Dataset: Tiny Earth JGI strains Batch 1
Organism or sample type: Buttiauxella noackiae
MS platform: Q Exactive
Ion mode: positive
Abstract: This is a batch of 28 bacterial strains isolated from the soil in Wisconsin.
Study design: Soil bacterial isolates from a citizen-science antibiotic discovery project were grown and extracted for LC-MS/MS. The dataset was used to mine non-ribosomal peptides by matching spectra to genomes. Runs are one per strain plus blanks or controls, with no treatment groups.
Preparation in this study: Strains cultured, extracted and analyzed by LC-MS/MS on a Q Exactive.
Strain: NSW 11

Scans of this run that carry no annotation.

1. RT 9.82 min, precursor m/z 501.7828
70.0672 999
229.1591 383
120.0835 102
127.0894 101
86.0987 79
72.0828 62
230.1180 56
155.0847 52
71.0705 44
230.1625 44
183.1530 31

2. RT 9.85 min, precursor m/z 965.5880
70.0673 999
229.1594 300
183.1531 229
155.0848 204
86.0987 203
226.1233 183
337.2301 149
120.0836 142
230.1183 119
428.2225 108
217.1381 97
365.2256 97
136.0786 90
211.1486 85

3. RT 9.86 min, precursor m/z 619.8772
70.0672 999
86.0986 149
120.0833 123
72.0827 107
229.1589 103
230.1177 85
183.1528 62
215.1431 61
226.1228 60
110.0737 57
217.1376 55
84.0466 51
155.0845 47
136.0784 46

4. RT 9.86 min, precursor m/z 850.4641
70.0673 999
229.1594 137
86.0988 120
120.0836 104
155.0849 93
344.1884 91
217.1381 90
183.1532 89
227.1074 80
215.1436 79
226.1234 78
169.1372 64
199.1121 63
72.0829 61

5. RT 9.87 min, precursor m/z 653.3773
70.0672 999
120.0834 146
86.0986 119
229.1590 116
72.0828 106
110.0738 78
226.1229 70
84.0466 61
217.1377 58
183.1529 56
101.0733 52
115.0891 52
244.1337 49
155.0846 46

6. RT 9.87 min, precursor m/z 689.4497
70.0672 999
120.0834 155
229.1590 121
86.0986 106
72.0828 98
110.0737 91
226.1229 83
217.1377 73
344.1875 66
183.1529 65
84.0466 63
101.0733 60
227.1070 57
115.0891 56

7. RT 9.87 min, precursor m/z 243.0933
229.1588 999
70.0672 626
230.1177 221
116.0731 182
72.0828 150
86.0986 147
215.1431 138
230.1622 116
120.0833 98
118.0888 69
155.0845 55
200.1432 54
127.0892 36

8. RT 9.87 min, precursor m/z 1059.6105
229.1597 999
155.0850 650
183.1534 594
337.2305 483
230.1185 405
86.0989 363
120.0837 322
365.2260 300
226.1236 273
530.3086 264
428.2231 249
217.1383 245
252.1397 224
594.3370 223

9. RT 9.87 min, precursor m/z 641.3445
70.0671 999
120.0833 147
86.0986 116
72.0828 111
229.1589 95
110.0737 81
226.1228 68
84.0466 61
217.1376 55
101.0733 54
115.0891 53
183.1528 52
71.0705 45
344.1870 44

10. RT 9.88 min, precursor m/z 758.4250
70.0674 999
120.0838 168
229.1598 123
110.0741 99
72.0831 91
226.1237 86
86.0989 85
101.0737 69
84.0469 63
115.0895 62
183.1535 60
344.1888 60
217.1384 58
227.1078 55

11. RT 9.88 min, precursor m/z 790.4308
70.0673 999
229.1593 143
120.0835 138
86.0987 94
226.1232 92
344.1882 87
110.0739 82
217.1380 78
215.1435 78
183.1531 76
72.0829 75
227.1073 73
155.0848 69
115.0893 60

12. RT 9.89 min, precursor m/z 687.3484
70.0671 999
120.0833 160
229.1588 132
86.0986 102
72.0827 101
110.0737 85
226.1227 77
344.1872 73
217.1376 71
227.1068 63
84.0465 62
183.1527 61
101.0733 58
115.0890 55
